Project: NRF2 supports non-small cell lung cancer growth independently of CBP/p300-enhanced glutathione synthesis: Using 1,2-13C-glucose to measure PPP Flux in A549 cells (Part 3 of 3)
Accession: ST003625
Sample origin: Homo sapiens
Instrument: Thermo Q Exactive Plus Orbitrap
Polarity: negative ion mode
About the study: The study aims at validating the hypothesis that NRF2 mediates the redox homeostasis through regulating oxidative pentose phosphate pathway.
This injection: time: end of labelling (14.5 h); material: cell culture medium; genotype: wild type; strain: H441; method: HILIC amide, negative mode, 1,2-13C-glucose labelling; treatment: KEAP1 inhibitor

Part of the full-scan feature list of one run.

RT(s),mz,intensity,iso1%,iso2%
193,116.923,1.1e5,-,-
194,199.037,7.3e4,-,-
194,134.046,4.7e5,-,-
194,116.933,2.5e5,-,-
194,116.886,1.1e5,-,-
194,125.899,1.6e5,-,-
195,248.847,2.2e5,-,-
195,216.036,1.6e5,-,-
195,201.534,1.3e5,-,-
195,200.022,1.1e5,-,-
195,116.933,2.5e5,-,-
196,302.000,1.7e5,-,-
196,404.077,1.1e5,-,-
196,227.960,1.1e5,-,-
196,217.029,7.2e5,-,-
196,113.023,2.4e5,-,-
196,161.045,1.5e5,-,-
196,308.098,1.2e5,-,-
196,270.889,8.0e4,-,-
196,125.899,2.2e5,-,-
196,99.924,1.8e5,-,-
196,102.055,8.7e4,-,-
197,179.055,5.2e5,11,-
197,278.981,8.3e4,-,-
197,218.033,7.4e4,-,-
197,249.100,2.2e5,-,-
197,116.968,1.2e5,-,-
197,116.923,1.0e5,-,-
197,269.088,9.2e4,-,-
197,203.990,8.5e4,-,-
197,169.876,4.3e5,-,-
197,136.025,8.1e4,-,-
198,217.011,1.9e5,-,-
198,169.873,1.2e5,-,-
198,116.923,1.1e5,-,-
198,295.920,1.0e5,-,-
198,149.044,7.8e4,-,-
198,116.933,2.4e5,-,-
198,248.843,2.0e5,-,-
198,142.974,1.4e5,-,-
198,216.897,7.9e4,-,-
198,143.034,1.4e5,-,-
198,187.009,1.4e5,-,-
198,288.076,1.2e5,-,-
198,360.977,1.0e5,-,-
199,131.034,6.1e5,5,-
199,217.106,8.4e4,-,-
199,237.950,1.9e5,-,-
199,196.909,8.7e4,-,-
199,116.933,2.6e5,-,-
199,99.924,2.0e5,-,-
200,95.951,5.3e5,-,-
200,350.860,1.8e5,-,-
200,200.986,1.1e5,-,-
200,140.963,7.8e4,-,-
200,216.901,7.8e4,-,-
200,121.039,3.8e5,-,-
200,211.170,9.7e4,-,-
200,368.871,8.3e4,-,-
200,449.063,7.3e4,-,-
200,375.099,7.6e4,-,-
201,171.065,5.0e5,-,-
201,62.003,2.4e5,-,-
201,60.031,1.6e5,-,-
201,217.106,8.1e4,-,-
201,348.042,2.5e5,-,-
201,171.873,1.7e5,-,-
201,116.968,1.2e5,-,-
202,116.933,2.7e5,-,-
202,196.902,2.3e5,-,-
202,249.100,2.1e5,-,-
202,103.002,1.3e5,-,-
202,116.034,1.2e5,-,-
202,216.994,8.2e4,-,-
202,91.030,1.0e6,-,-
202,272.883,1.1e6,-,-
202,125.899,2.0e5,-,-
202,224.027,1.7e5,-,-
202,142.050,7.8e4,-,-
203,160.061,7.8e4,-,-
203,121.040,4.8e5,-,-
203,248.846,1.9e5,-,-
203,116.886,1.1e5,-,-
203,312.023,9.5e4,-,-
203,116.923,1.1e5,-,-
203,125.899,2.1e5,-,-
203,170.990,1.0e5,-,-
204,274.880,1.1e5,-,-
204,273.883,2.6e5,-,-
204,217.011,1.8e5,-,-
204,315.928,1.6e5,-,-
204,121.039,6.6e5,-,-
204,314.930,3.4e5,-,-
204,433.068,2.9e5,-,-
204,224.529,7.2e4,-,-
205,311.020,5.1e5,-,-
205,187.097,5.1e5,17,-
205,137.034,2.4e5,-,-
205,157.086,2.2e5,-,-
205,148.905,1.1e5,-,-
205,141.010,1.0e5,-,-
205,141.069,1.0e5,-,-
205,369.097,1.2e5,-,-
205,116.024,1.8e5,-,-
205,359.015,7.9e4,-,-
206,124.983,1.3e5,-,-
206,125.899,1.8e5,-,-
206,434.071,7.7e4,-,-
207,118.029,2.8e5,-,-
207,116.933,2.8e5,-,-
207,184.009,1.8e5,-,-
207,233.924,1.2e5,-,-
207,227.165,1.1e5,-,-
207,148.969,9.4e4,-,-
207,351.860,7.6e4,-,-
207,62.003,2.2e5,-,-
207,217.106,9.1e4,-,-
207,61.019,1.7e5,-,-
207,355.978,1.5e5,-,-
207,122.023,8.0e4,-,-
207,148.043,2.5e5,-,-
207,310.902,2.0e5,-,-
207,391.908,1.8e5,-,-
207,141.010,1.5e5,-,-
207,141.070,1.4e5,-,-
207,116.969,1.1e5,-,-
207,219.977,7.5e4,-,-
208,313.931,1.1e6,-,-
208,217.011,2.0e5,-,-
208,251.074,7.7e4,-,-
208,159.938,3.1e5,12,-
208,216.030,2.5e5,-,-
208,174.992,2.2e5,-,-
208,124.006,1.8e5,-,-
208,239.201,8.3e4,-,-
208,125.899,2.0e5,-,-
209,167.877,5.0e5,-,-
209,374.992,3.6e5,-,-
209,203.022,2.4e5,-,-
209,408.067,1.0e5,-,-
209,248.846,2.1e5,-,-
209,456.995,1.1e5,-,-
209,112.998,1.1e5,-,-
209,216.994,1.0e5,-,-
209,116.923,9.8e4,-,-
209,216.899,9.2e4,-,-
210,156.943,1.7e5,-,-
211,141.010,1.7e5,-,-
211,216.992,1.2e5,-,-
211,199.987,1.1e5,-,-
211,216.531,1.0e5,-,-
211,219.044,8.4e4,-,-
211,273.101,7.4e4,-,-
211,217.048,2.2e5,-,-
211,140.962,1.7e5,-,-
211,114.018,1.2e5,-,-
211,223.079,1.0e5,-,-
211,347.545,9.6e4,-,-
211,149.044,8.0e4,-,-
211,181.070,5.5e5,-,-
211,125.899,2.1e5,-,-
211,202.025,1.8e5,-,-
211,244.068,1.4e5,-,-
211,244.066,1.4e5,-,-
211,249.102,1.4e5,-,-
211,297.280,1.1e5,-,-
212,221.070,1.3e5,-,-
212,116.070,9.7e5,7,-
212,220.995,3.8e5,-,-
212,75.007,3.3e5,-,-
212,250.099,1.3e5,-,-
212,61.025,9.4e4,-,-
212,248.089,1.5e5,-,-
212,298.142,9.1e4,-,-
212,300.996,8.7e4,-,-
212,217.106,8.5e4,-,-
213,125.899,2.3e5,-,-
213,100.003,1.3e5,-,-
213,360.977,7.4e4,-,-
213,218.006,1.1e6,-,-
213,271.094,1.3e5,-,-
213,116.968,1.1e5,-,-
213,219.044,1.0e5,-,-
213,110.023,9.2e4,-,-
213,227.068,2.1e5,-,-
213,347.043,2.1e5,-,-
213,141.070,2.0e5,-,-
213,366.993,7.4e4,-,-
213,101.023,7.9e5,10,-
213,134.046,4.4e5,-,-
213,63.991,2.1e5,-,-
213,209.004,9.1e4,-,-
214,242.051,7.4e5,10,-
214,71.013,7.2e5,-,-
214,215.032,6.3e5,9,31
214,284.990,2.1e5,-,-
214,113.023,1.9e5,-,-
214,161.045,1.8e5,-,-
214,185.093,1.7e5,-,-
214,132.037,1.3e5,-,-
